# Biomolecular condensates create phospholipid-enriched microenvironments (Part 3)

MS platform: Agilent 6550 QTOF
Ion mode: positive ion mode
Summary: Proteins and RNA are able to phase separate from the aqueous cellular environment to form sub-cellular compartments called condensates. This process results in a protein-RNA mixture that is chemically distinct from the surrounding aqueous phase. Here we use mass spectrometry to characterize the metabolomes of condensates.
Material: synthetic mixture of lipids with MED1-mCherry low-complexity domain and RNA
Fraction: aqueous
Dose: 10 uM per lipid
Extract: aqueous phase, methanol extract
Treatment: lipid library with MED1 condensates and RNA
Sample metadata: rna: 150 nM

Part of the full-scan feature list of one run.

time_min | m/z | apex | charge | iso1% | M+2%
12.08 | 366.170 | 4.5e4 | - | - | -
12.08 | 247.167 | 1.9e4 | - | - | -
12.10 | 399.071 | 1.3e4 | - | - | -
12.13 | 186.088 | 2.3e4 | - | - | -
12.13 | 922.010 | 9.5e3 | - | - | -
12.13 | 367.223 | 9.1e3 | - | - | -
12.14 | 336.236 | 1.3e4 | - | - | -
12.16 | 412.281 | 2.2e4 | - | - | -
12.16 | 353.156 | 8.5e3 | - | - | -
12.19 | 201.135 | 2.3e4 | - | - | -
12.21 | 209.153 | 8.9e3 | - | - | -
12.23 | 212.176 | 1.3e4 | - | - | -
12.24 | 282.229 | 4.2e4 | - | - | -
12.24 | 183.149 | 3.7e4 | - | - | -
12.24 | 680.426 | 2.3e4 | 2 | 61 | -
12.24 | 154.123 | 9.4e3 | - | - | -
12.31 | 384.257 | 3.2e4 | - | - | -
12.34 | 353.235 | 1.3e4 | - | - | -
12.41 | 184.134 | 4.2e4 | - | - | -
12.43 | 371.253 | 1.6e4 | - | - | -
12.43 | 213.159 | 1.1e4 | - | - | -
12.44 | 702.439 | 1.5e4 | 2 | 71 | -
12.51 | 241.216 | 9.6e3 | - | - | -
12.53 | 185.141 | 1.4e4 | - | - | -
12.56 | 209.190 | 1.0e4 | - | - | -
12.69 | 724.451 | 1.1e4 | - | - | -
12.71 | 901.237 | 9.5e3 | - | - | -
12.77 | 157.108 | 9.5e3 | - | - | -
12.86 | 171.125 | 3.0e4 | - | - | -
12.94 | 161.096 | 1.0e4 | - | - | -
13.10 | 278.191 | 1.7e4 | - | - | -
13.15 | 263.236 | 1.4e4 | - | - | -
13.19 | 269.138 | 9.6e3 | - | - | -
13.24 | 309.206 | 1.2e4 | - | - | -
13.24 | 209.190 | 1.1e4 | - | - | -
13.24 | 336.236 | 9.9e3 | - | - | -
13.32 | 236.096 | 1.2e4 | - | - | -
13.42 | 252.240 | 1.3e4 | - | - | -
13.44 | 203.105 | 2.7e4 | - | - | -
13.47 | 420.332 | 1.1e4 | - | - | -
13.50 | 343.111 | 1.2e4 | - | - | -
13.57 | 209.154 | 1.2e4 | - | - | -
13.57 | 291.266 | 1.2e4 | - | - | -
13.75 | 236.096 | 1.3e4 | - | - | -
13.85 | 233.114 | 1.3e4 | - | - | -
13.91 | 371.075 | 3.5e4 | - | - | -
14.00 | 370.044 | 1.6e4 | - | - | -
14.01 | 263.236 | 1.3e4 | - | - | -
14.06 | 449.147 | 2.9e4 | - | - | -
14.10 | 343.111 | 9.3e3 | - | - | -
14.11 | 453.304 | 2.1e4 | - | - | -
14.11 | 555.318 | 1.4e4 | - | - | -
14.11 | 481.302 | 1.3e4 | - | - | -
14.15 | 58.064 | 1.9e4 | - | - | -
14.15 | 463.292 | 9.0e3 | - | - | -
14.16 | 112.087 | 4.7e4 | - | - | -
14.16 | 365.255 | 4.4e4 | 1 | 24 | -
14.16 | 42.032 | 3.3e4 | - | - | -
14.16 | 449.277 | 2.0e4 | - | - | -
14.16 | 98.071 | 1.2e4 | - | - | -
14.16 | 425.276 | 1.0e4 | - | - | -
14.16 | 494.335 | 9.3e3 | - | - | -
14.18 | 450.308 | 4.5e4 | - | - | -
14.18 | 279.160 | 1.7e4 | - | - | -
14.20 | 83.060 | 1.5e4 | - | - | -
14.20 | 227.200 | 8.2e3 | - | - | -
14.21 | 467.311 | 9.5e3 | - | - | -
14.23 | 60.044 | 1.3e4 | - | - | -
14.25 | 277.251 | 8.4e3 | - | - | -
14.29 | 252.241 | 1.3e4 | - | - | -
14.35 | 269.139 | 1.1e4 | - | - | -
14.56 | 309.206 | 1.6e4 | - | - | -
14.74 | 323.135 | 3.2e4 | - | - | -
14.74 | 147.113 | 2.5e4 | - | - | -
14.81 | 362.084 | 2.7e4 | - | - | -
14.89 | 309.206 | 1.9e4 | - | - | -
14.99 | 261.108 | 2.2e4 | - | - | -
15.09 | 235.170 | 1.7e4 | - | - | -
15.09 | 279.160 | 1.6e4 | - | - | -
15.09 | 335.233 | 1.6e4 | - | - | -
15.47 | 279.159 | 1.6e4 | - | - | -
15.52 | 238.116 | 3.0e4 | - | - | -
15.69 | 306.130 | 3.0e4 | - | - | -
15.78 | 131.081 | 2.9e4 | - | - | -
15.83 | 119.082 | 2.9e4 | - | - | -
15.87 | 209.117 | 3.6e4 | - | - | -
15.95 | 296.106 | 1.6e4 | - | - | -
16.00 | 312.190 | 4.6e4 | - | - | -
16.53 | 420.332 | 8.9e3 | - | - | -
16.55 | 629.153 | 3.3e4 | - | - | -
16.58 | 352.155 | 1.5e4 | - | - | -
16.63 | 943.225 | 7.2e3 | - | - | -
16.63 | 131.082 | 6.1e3 | - | - | -
16.66 | 255.232 | 7.2e3 | - | - | -
16.69 | 407.073 | 1.1e4 | - | - | -
16.69 | 269.247 | 6.7e3 | - | - | -
16.71 | 327.209 | 9.7e3 | - | - | -
16.71 | 185.164 | 8.9e3 | - | - | -
16.73 | 313.195 | 6.9e3 | - | - | -
16.74 | 173.091 | 8.8e3 | - | - | -
16.74 | 177.088 | 7.8e3 | - | - | -
16.78 | 227.160 | 6.5e3 | - | - | -
16.83 | 332.104 | 1.1e4 | - | - | -
16.89 | 328.112 | 1.7e4 | - | - | -
16.89 | 269.247 | 6.6e3 | - | - | -
16.91 | 651.135 | 2.5e4 | 1 | 28 | -
16.93 | 412.281 | 1.4e4 | - | - | -
16.94 | 227.160 | 7.5e3 | - | - | -
16.98 | 379.183 | 1.2e4 | - | - | -
16.98 | 427.281 | 9.1e3 | - | - | -
17.01 | 413.277 | 5.7e3 | - | - | -
17.02 | 345.117 | 1.5e4 | - | - | -
17.04 | 368.255 | 3.7e4 | - | - | -
17.04 | 1009.171 | 4.3e3 | - | - | -
17.06 | 269.174 | 5.6e3 | - | - | -
17.06 | 296.210 | 4.8e3 | - | - | -
17.07 | 283.263 | 5.3e3 | - | - | -
17.09 | 368.096 | 7.1e3 | - | - | -
17.09 | 169.086 | 4.8e3 | - | - | -
17.09 | 371.318 | 4.0e3 | - | - | -
17.11 | 309.041 | 1.1e4 | - | - | -
17.11 | 395.255 | 4.6e3 | - | - | -
17.11 | 376.211 | 4.6e3 | - | - | -
17.12 | 665.150 | 5.1e3 | - | - | -
17.12 | 341.275 | 5.0e3 | - | - | -
17.14 | 673.117 | 2.0e4 | - | - | -
17.14 | 341.199 | 5.3e3 | - | - | -
17.14 | 355.294 | 4.6e3 | - | - | -
17.14 | 643.346 | 3.3e3 | - | - | -
17.16 | 229.145 | 2.8e3 | - | - | -
17.17 | 119.086 | 7.9e3 | - | - | -
17.17 | 299.256 | 4.3e3 | - | - | -
17.17 | 210.120 | 3.6e3 | - | - | -
17.19 | 371.252 | 2.0e4 | - | - | -
17.19 | 335.331 | 4.1e3 | - | - | -
17.19 | 313.274 | 3.9e3 | - | - | -
17.19 | 217.104 | 3.0e3 | - | - | -
17.19 | 327.079 | 2.4e3 | - | - | -
17.21 | 167.106 | 3.0e3 | - | - | -
17.21 | 474.268 | 2.8e3 | - | - | -
17.21 | 321.274 | 2.8e3 | - | - | -
17.21 | 748.483 | 2.7e3 | - | - | -
17.21 | 643.169 | 2.6e3 | - | - | -
17.21 | 261.221 | 2.5e3 | - | - | -
17.22 | 313.196 | 4.5e3 | - | - | -
17.22 | 102.055 | 4.2e3 | - | - | -
17.22 | 223.129 | 3.6e3 | - | - | -
17.22 | 357.274 | 3.5e3 | - | - | -
17.22 | 309.279 | 2.4e3 | - | - | -
17.24 | 321.315 | 5.1e3 | - | - | -
17.24 | 331.221 | 2.9e3 | - | - | -
17.24 | 349.305 | 2.6e3 | - | - | -
17.24 | 267.230 | 2.5e3 | - | - | -
17.24 | 341.308 | 2.4e3 | - | - | -
17.24 | 385.340 | 2.4e3 | - | - | -
17.24 | 275.125 | 2.3e3 | - | - | -
17.26 | 415.244 | 3.8e3 | - | - | -
17.26 | 129.102 | 3.1e3 | - | - | -
17.26 | 145.098 | 2.9e3 | - | - | -
17.26 | 263.126 | 2.6e3 | - | - | -
17.26 | 303.269 | 2.4e3 | - | - | -
17.26 | 303.229 | 1.9e3 | - | - | -
17.27 | 695.099 | 1.5e4 | - | - | -
17.27 | 226.189 | 3.6e3 | - | - | -
17.27 | 345.201 | 3.1e3 | - | - | -
17.27 | 257.075 | 3.0e3 | - | - | -
17.27 | 123.081 | 2.2e3 | - | - | -
17.27 | 441.368 | 2.2e3 | - | - | -
17.27 | 278.262 | 2.1e3 | - | - | -
17.27 | 324.190 | 1.7e3 | - | - | -
17.29 | 229.142 | 3.2e3 | - | - | -
17.29 | 109.101 | 3.1e3 | - | - | -
17.29 | 314.235 | 2.6e3 | - | - | -
17.29 | 175.111 | 2.4e3 | - | - | -
17.29 | 254.146 | 2.2e3 | - | - | -
17.29 | 1040.100 | 2.0e3 | - | - | -
17.29 | 292.231 | 1.8e3 | - | - | -
17.31 | 359.183 | 4.6e3 | - | - | -
17.31 | 270.174 | 2.3e3 | - | - | -
17.31 | 111.053 | 1.9e3 | - | - | -
17.32 | 473.265 | 8.2e3 | - | - | -
17.32 | 372.256 | 4.5e3 | - | - | -
17.32 | 259.197 | 4.0e3 | - | - | -
17.32 | 185.117 | 2.5e3 | - | - | -
17.32 | 245.184 | 2.1e3 | - | - | -
17.32 | 230.175 | 1.9e3 | - | - | -
17.32 | 308.190 | 1.8e3 | - | - | -
17.34 | 335.180 | 9.8e3 | - | - | -
17.34 | 289.247 | 3.8e3 | - | - | -
17.34 | 287.235 | 3.2e3 | - | - | -
17.34 | 638.100 | 3.1e3 | - | - | -
17.34 | 313.984 | 3.1e3 | - | - | -
17.34 | 308.279 | 3.0e3 | - | - | -
17.34 | 331.260 | 2.3e3 | - | - | -
17.36 | 660.082 | 4.5e3 | - | - | -
17.36 | 247.226 | 3.3e3 | - | - | -
17.36 | 286.207 | 2.7e3 | - | - | -
17.37 | 257.176 | 3.8e3 | - | - | -
17.37 | 1031.153 | 2.7e3 | - | - | -
17.37 | 211.170 | 2.7e3 | - | - | -
17.37 | 356.316 | 2.3e3 | - | - | -
17.37 | 210.156 | 2.3e3 | - | - | -
17.37 | 171.102 | 2.2e3 | - | - | -
17.37 | 266.180 | 1.8e3 | - | - | -
17.39 | 704.046 | 6.7e3 | 1 | 28 | -
17.39 | 359.242 | 2.8e3 | - | - | -
17.39 | 357.311 | 2.4e3 | - | - | -
17.41 | 341.241 | 3.4e3 | - | - | -
17.41 | 280.206 | 2.7e3 | - | - | -
17.41 | 369.997 | 2.3e3 | - | - | -
17.41 | 127.083 | 2.1e3 | - | - | -
17.41 | 749.013 | 1.8e3 | - | - | -
17.42 | 682.064 | 5.3e3 | - | - | -
17.42 | 141.065 | 2.7e3 | - | - | -
17.42 | 336.928 | 2.5e3 | - | - | -
17.42 | 239.200 | 2.5e3 | - | - | -
17.42 | 1053.136 | 1.8e3 | - | - | -
17.42 | 250.223 | 1.7e3 | - | - | -
17.44 | 726.028 | 6.6e3 | 1 | 29 | -
17.45 | 344.014 | 9.3e3 | - | - | -
17.45 | 299.222 | 6.8e3 | - | - | -
17.45 | 302.020 | 5.7e3 | - | - | -
17.45 | 365.996 | 4.3e3 | - | - | -
17.45 | 292.275 | 1.8e3 | - | - | -
17.45 | 298.205 | 1.8e3 | - | - | -
17.45 | 268.162 | 1.8e3 | - | - | -
17.47 | 748.010 | 5.7e3 | - | - | -
17.47 | 232.155 | 3.0e3 | - | - | -
17.47 | 253.215 | 2.9e3 | - | - | -
17.47 | 275.236 | 2.9e3 | - | - | -
17.47 | 471.976 | 2.8e3 | - | - | -
17.47 | 331.023 | 1.7e3 | - | - | -
17.49 | 285.241 | 4.8e3 | - | - | -
17.49 | 387.978 | 3.3e3 | - | - | -
17.49 | 233.189 | 2.9e3 | - | - | -
17.49 | 264.244 | 2.7e3 | - | - | -
17.49 | 363.321 | 2.6e3 | - | - | -
17.49 | 210.193 | 2.4e3 | - | - | -
17.49 | 428.282 | 2.3e3 | - | - | -
17.49 | 353.083 | 2.0e3 | - | - | -
17.49 | 260.163 | 1.9e3 | - | - | -
17.49 | 211.170 | 1.8e3 | - | - | -
17.50 | 696.101 | 4.3e3 | - | - | -
17.50 | 243.936 | 2.1e3 | - | - | -
17.50 | 328.288 | 2.0e3 | - | - | -
17.50 | 336.078 | 1.8e3 | - | - | -
17.52 | 305.246 | 3.5e3 | - | - | -
17.52 | 357.273 | 3.5e3 | - | - | -
17.52 | 487.303 | 2.6e3 | - | - | -
17.52 | 421.333 | 2.2e3 | - | - | -
17.54 | 507.943 | 8.1e3 | - | - | -
17.54 | 390.978 | 6.0e3 | - | - | -
17.54 | 313.195 | 4.5e3 | - | - | -
17.54 | 155.107 | 2.4e3 | - | - | -
17.55 | 365.262 | 2.9e3 | - | - | -
17.55 | 281.248 | 2.8e3 | - | - | -
17.55 | 357.312 | 2.0e3 | - | - | -
17.57 | 285.171 | 5.4e3 | - | - | -
17.57 | 331.221 | 2.7e3 | - | - | -
17.57 | 430.190 | 1.9e3 | - | - | -
17.57 | 366.097 | 1.9e3 | - | - | -
17.59 | 266.181 | 2.3e3 | - | - | -
17.59 | 270.143 | 1.6e3 | - | - | -
17.60 | 389.974 | 3.6e4 | - | - | -
17.60 | 368.995 | 9.5e3 | - | - | -
17.60 | 343.256 | 3.0e3 | - | - | -
17.60 | 331.025 | 2.0e3 | - | - | -
17.62 | 299.226 | 6.8e3 | - | - | -
17.62 | 718.083 | 3.7e3 | - | - | -
17.62 | 286.208 | 2.7e3 | - | - | -
17.62 | 220.934 | 2.4e3 | - | - | -
17.62 | 260.160 | 1.8e3 | - | - | -
17.64 | 343.225 | 6.9e3 | - | - | -
17.64 | 257.178 | 3.9e3 | - | - | -
17.64 | 324.002 | 3.2e3 | - | - | -
17.64 | 399.319 | 3.2e3 | - | - | -
17.64 | 278.263 | 2.7e3 | - | - | -
17.64 | 508.945 | 2.5e3 | - | - | -
17.64 | 171.102 | 2.0e3 | - | - | -
17.65 | 341.268 | 4.5e3 | - | - | -
17.65 | 345.238 | 2.4e3 | - | - | -
17.65 | 385.132 | 2.3e3 | - | - | -
17.67 | 269.209 | 9.2e3 | - | - | -
17.67 | 769.991 | 3.6e3 | - | - | -
17.67 | 529.925 | 3.2e3 | - | - | -
17.69 | 235.202 | 2.9e3 | - | - | -
17.69 | 762.045 | 2.6e3 | - | - | -
17.69 | 361.021 | 2.0e3 | - | - | -
17.69 | 199.133 | 1.9e3 | - | - | -
17.69 | 344.221 | 1.9e3 | - | - | -
17.70 | 739.062 | 1.1e4 | - | - | -
17.70 | 133.098 | 1.1e4 | - | - | -
17.70 | 167.079 | 5.6e3 | - | - | -
17.70 | 203.143 | 2.1e3 | - | - | -
17.70 | 421.331 | 1.8e3 | - | - | -
17.72 | 249.145 | 4.6e3 | - | - | -
17.72 | 226.188 | 3.0e3 | - | - | -
17.72 | 289.175 | 2.7e3 | - | - | -
17.72 | 231.095 | 2.1e3 | - | - | -
17.74 | 273.215 | 2.7e3 | - | - | -
17.74 | 257.114 | 2.7e3 | - | - | -
17.74 | 193.122 | 2.0e3 | - | - | -
17.75 | 303.229 | 2.7e3 | - | - | -
17.75 | 285.997 | 2.0e3 | - | - | -
17.77 | 148.983 | 2.2e3 | - | - | -
17.77 | 123.081 | 2.1e3 | - | - | -
17.79 | 313.273 | 3.1e3 | - | - | -
17.79 | 430.190 | 2.5e3 | - | - | -
17.79 | 401.213 | 2.4e3 | - | - | -
17.79 | 377.302 | 1.9e3 | - | - | -
17.79 | 210.157 | 1.8e3 | - | - | -
17.80 | 289.250 | 3.1e3 | - | - | -
17.80 | 271.199 | 3.0e3 | - | - | -
17.80 | 155.077 | 2.6e3 | - | - | -
17.80 | 353.083 | 2.1e3 | - | - | -
17.80 | 784.029 | 2.0e3 | - | - | -
17.80 | 620.938 | 2.0e3 | - | - | -
17.82 | 147.113 | 2.4e4 | - | - | -
17.82 | 298.243 | 2.7e3 | - | - | -
17.82 | 185.118 | 2.2e3 | - | - | -
17.82 | 487.303 | 1.9e3 | - | - | -
17.82 | 287.125 | 1.9e3 | - | - | -
17.84 | 360.047 | 1.4e4 | - | - | -
17.84 | 457.042 | 6.5e3 | - | - | -
17.84 | 370.170 | 2.6e3 | - | - | -
17.84 | 345.200 | 2.5e3 | - | - | -
17.85 | 289.246 | 3.3e3 | - | - | -
17.85 | 212.175 | 2.2e3 | - | - | -
17.85 | 295.261 | 1.7e3 | - | - | -
17.87 | 144.985 | 7.6e3 | - | - | -
17.87 | 280.204 | 2.6e3 | - | - | -
17.87 | 109.101 | 2.2e3 | - | - | -
17.89 | 287.198 | 3.8e3 | - | - | -
17.89 | 287.233 | 3.5e3 | - | - | -
17.89 | 369.309 | 3.1e3 | - | - | -
17.89 | 345.238 | 2.1e3 | - | - | -
17.90 | 273.220 | 3.5e3 | - | - | -
17.90 | 259.195 | 3.3e3 | - | - | -
17.90 | 331.027 | 2.7e3 | - | - | -
17.90 | 464.995 | 2.7e3 | - | - | -
17.92 | 284.994 | 2.2e4 | - | - | -
17.92 | 335.184 | 8.0e3 | - | - | -
17.92 | 426.292 | 5.5e3 | - | - | -
17.92 | 583.009 | 3.1e3 | - | - | -
17.92 | 227.992 | 2.2e3 | - | - | -
17.93 | 120.987 | 1.1e4 | - | - | -
17.93 | 253.107 | 2.9e3 | - | - | -
17.93 | 435.032 | 2.8e3 | - | - | -
17.93 | 257.076 | 2.6e3 | - | - | -
17.93 | 183.970 | 2.4e3 | - | - | -
17.95 | 241.004 | 3.1e4 | - | - | -
17.95 | 403.008 | 2.8e4 | - | - | -
17.95 | 531.003 | 6.3e3 | - | - | -
17.95 | 287.124 | 2.4e3 | - | - | -
17.95 | 141.065 | 2.2e3 | - | - | -
17.97 | 339.066 | 6.1e3 | - | - | -
17.97 | 365.135 | 5.4e3 | - | - | -
17.97 | 229.143 | 3.5e3 | - | - | -
17.97 | 357.310 | 2.2e3 | - | - | -
17.97 | 314.901 | 2.0e3 | - | - | -
17.97 | 261.221 | 1.9e3 | - | - | -
17.98 | 413.191 | 4.3e3 | - | - | -
17.98 | 280.931 | 2.0e3 | - | - | -
17.98 | 185.118 | 1.9e3 | - | - | -
18.00 | 485.011 | 1.2e4 | - | - | -
18.00 | 515.008 | 1.2e4 | - | - | -
18.00 | 479.024 | 9.0e3 | - | - | -
18.00 | 567.014 | 4.7e3 | - | - | -
18.00 | 308.991 | 3.9e3 | - | - | -
18.00 | 597.010 | 3.9e3 | - | - | -
18.00 | 361.047 | 3.6e3 | - | - | -
18.00 | 374.963 | 2.3e3 | - | - | -
18.00 | 275.236 | 2.2e3 | - | - | -
18.00 | 275.197 | 2.2e3 | - | - | -
18.00 | 239.200 | 2.0e3 | - | - | -
18.00 | 449.340 | 1.9e3 | - | - | -
18.02 | 449.000 | 1.1e4 | - | - | -
18.02 | 304.965 | 6.6e3 | - | - | -
18.02 | 339.002 | 3.0e3 | - | - | -
18.02 | 649.017 | 2.5e3 | - | - | -
18.02 | 319.153 | 2.1e3 | - | - | -
18.03 | 433.005 | 3.1e4 | 1 | 14 | -
18.03 | 382.029 | 9.7e3 | - | - | -
18.03 | 65.018 | 3.8e3 | - | - | -
18.03 | 148.998 | 3.2e3 | - | - | -
18.03 | 323.157 | 2.6e3 | - | - | -
18.03 | 442.910 | 2.3e3 | - | - | -
18.03 | 620.939 | 2.2e3 | - | - | -
18.05 | 369.167 | 9.6e3 | - | - | -
18.05 | 463.029 | 8.8e3 | - | - | -
18.05 | 228.985 | 3.9e3 | - | - | -
18.05 | 300.988 | 2.9e3 | - | - | -
18.05 | 405.011 | 2.7e3 | - | - | -
18.05 | 242.007 | 2.3e3 | - | - | -
18.05 | 784.029 | 2.3e3 | - | - | -
18.05 | 331.023 | 2.2e3 | - | - | -
18.05 | 175.112 | 2.1e3 | - | - | -
18.07 | 226.988 | 3.2e4 | - | - | -
18.07 | 437.153 | 8.3e3 | - | - | -
18.07 | 259.017 | 8.1e3 | - | - | -
